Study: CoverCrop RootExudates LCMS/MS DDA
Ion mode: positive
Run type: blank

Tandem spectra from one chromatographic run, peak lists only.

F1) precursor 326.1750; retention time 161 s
strong (over 25%) | 86.097	116.075	206.127	213.126
weak (up to 25%) | 98.063	116.068	117.076	166.061	208.094	211.040	211.113	219.150	256.144	308.185

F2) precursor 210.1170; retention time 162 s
strong (over 25%) | 83.065	99.047	108.084	135.071	136.078	150.089	150.099	178.089
weak (up to 25%) | 95.059	96.078	110.099	122.098	123.073	165.134

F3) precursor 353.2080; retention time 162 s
strong (over 25%) | 195.101	224.130
weak (up to 25%) | 94.074	112.094	112.111	124.091	132.066	183.114	201.095	224.139	281.172	294.121	295.178	318.137

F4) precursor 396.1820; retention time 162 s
strong (over 25%) | 181.093	281.150
weak (up to 25%) | 114.096	120.083	122.064	135.097	144.065	177.104	185.141	211.082	253.116	282.159	328.195	396.177

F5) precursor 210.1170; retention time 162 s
strong (over 25%) | 83.060	99.046	136.075	150.093	165.137
weak (up to 25%) | 55.055	109.076	122.100	123.088	135.074	138.090	151.103	151.134	178.086

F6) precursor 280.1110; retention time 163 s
strong (over 25%) | 133.053	234.138	257.134
weak (up to 25%) | 116.063	132.051	132.060	159.067	170.088	174.099	193.092	202.049	213.091	257.145	280.110

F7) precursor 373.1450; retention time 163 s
strong (over 25%) | 117.105	120.083	132.070	145.061	173.095	181.061	211.081	223.077	234.144	286.119	292.175	314.135	327.174	373.150

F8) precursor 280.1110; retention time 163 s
strong (over 25%) | 116.065	132.056	234.135	235.147	257.140
weak (up to 25%) | 58.064	133.052	134.055	134.063	174.099	175.060	175.069	202.047	262.150

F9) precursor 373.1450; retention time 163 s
strong (over 25%) | 86.096	123.080	132.068	142.092	143.118	147.079	163.069	173.106	181.058	229.100	238.156	291.109	327.167	328.172

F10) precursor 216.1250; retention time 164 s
strong (over 25%) | 144.083
weak (up to 25%) | 70.069	89.047	116.071	117.079	119.067	120.077	128.065	143.084	172.114	173.110	174.084	198.098	208.097

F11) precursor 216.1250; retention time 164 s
strong (over 25%) | 144.080	144.090
weak (up to 25%) | 95.066	95.085	103.057	116.065	116.076	117.058	127.058	132.082	137.100	143.071	161.054	210.053

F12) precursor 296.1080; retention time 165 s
strong (over 25%) | 112.110	164.093
weak (up to 25%) | 95.064	100.116	107.086	120.082	121.085	121.096	136.078	151.076	165.099	193.134	231.142	268.148

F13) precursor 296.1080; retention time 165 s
strong (over 25%) | 112.112	164.093
weak (up to 25%) | 120.080	131.051	138.095	150.079	162.078	165.100	190.053	198.083	206.068	207.162	237.098	250.188

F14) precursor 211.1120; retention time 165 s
strong (over 25%) | 83.062	119.096	165.140
weak (up to 25%) | 81.073	84.089	86.101	108.084	122.056	122.101	123.098	124.095	152.072	170.128	194.160

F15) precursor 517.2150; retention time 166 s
strong (over 25%) | 147.084	177.087	177.099	307.165
weak (up to 25%) | 98.098	117.065	146.071	149.098	178.097	249.110	311.086	355.185	404.203	517.208

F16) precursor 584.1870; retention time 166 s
strong (over 25%) | 325.101
weak (up to 25%) | 111.060	164.064	183.077	213.909	227.127	327.100	412.159	436.128	437.144	454.154	553.181	566.190	566.218

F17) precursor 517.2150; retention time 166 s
strong (over 25%) | 147.086	177.091	355.185
weak (up to 25%) | 109.067	109.073	135.081	188.106	236.124	333.157	337.184	342.132	355.213	385.206	487.338

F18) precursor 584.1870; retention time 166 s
strong (over 25%) | 325.097
weak (up to 25%) | 304.143	308.078	325.117	355.156	410.082	436.129	437.145	454.148	455.178	503.134	541.240	563.702	566.221

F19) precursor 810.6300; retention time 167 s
strong (over 25%) | 128.071	138.056	170.081	188.093	218.069	421.146	608.227
weak (up to 25%) | 144.078	168.062	170.090	405.151	423.162	609.224	732.849

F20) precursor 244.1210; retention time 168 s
strong (over 25%) | 112.113	134.098	226.098
weak (up to 25%) | 94.067	97.064	107.085	110.076	114.034	124.998	126.998	136.026	184.110	185.120	188.138

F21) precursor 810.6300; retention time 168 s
strong (over 25%) | 138.055	170.083	188.092	421.146	608.233
weak (up to 25%) | 126.055	128.070	146.084	168.067	170.075	218.066	405.150	406.148	609.232

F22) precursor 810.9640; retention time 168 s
strong (over 25%) | 128.071	138.059	170.077	170.084	188.097	218.068	236.080	421.146	608.226	609.236
weak (up to 25%) | 126.064	405.146	423.160	724.336

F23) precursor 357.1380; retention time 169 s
strong (over 25%) | 112.110	114.090	125.041	143.122	144.091	169.091	209.166	227.178	228.099	244.207	272.133
weak (up to 25%) | 138.066	156.091	340.260

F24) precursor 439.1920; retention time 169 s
strong (over 25%) | 281.151	439.196
weak (up to 25%) | 112.115	122.090	227.057	237.080	246.061	251.127	263.106	265.160	268.152	341.119	396.199	423.221

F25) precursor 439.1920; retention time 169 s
strong (over 25%) | 281.143	281.154
weak (up to 25%) | 116.070	124.074	134.069	155.078	173.095	208.107	235.119	235.147	282.161	320.180	407.202	422.188

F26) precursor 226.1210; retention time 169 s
strong (over 25%) | 84.055	102.068	108.080	110.058	112.116	144.108	166.129	166.136	184.140	184.149	208.168
weak (up to 25%) | 91.052	107.085	123.088

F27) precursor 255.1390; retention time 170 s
strong (over 25%) | 112.112	123.082	139.059
weak (up to 25%) | 107.086	108.069	110.061	133.078	139.048	144.103	149.092	163.084	167.128	181.098	219.145

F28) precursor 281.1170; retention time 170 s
strong (over 25%) | 110.100	134.067	136.063	147.096	152.144	153.103	162.041	162.052	203.119	217.139	222.126	245.133	246.184	263.137

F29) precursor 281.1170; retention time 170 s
strong (over 25%) | 110.093	110.101	119.088	123.101	135.083	152.140	152.146	188.137	189.101	192.182	200.132	235.152	246.185	263.140

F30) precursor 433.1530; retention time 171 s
strong (over 25%) | 124.041	144.085	189.123	201.127	208.149	217.099	218.078	228.091	232.133	258.181	272.184	277.110	369.129	373.235
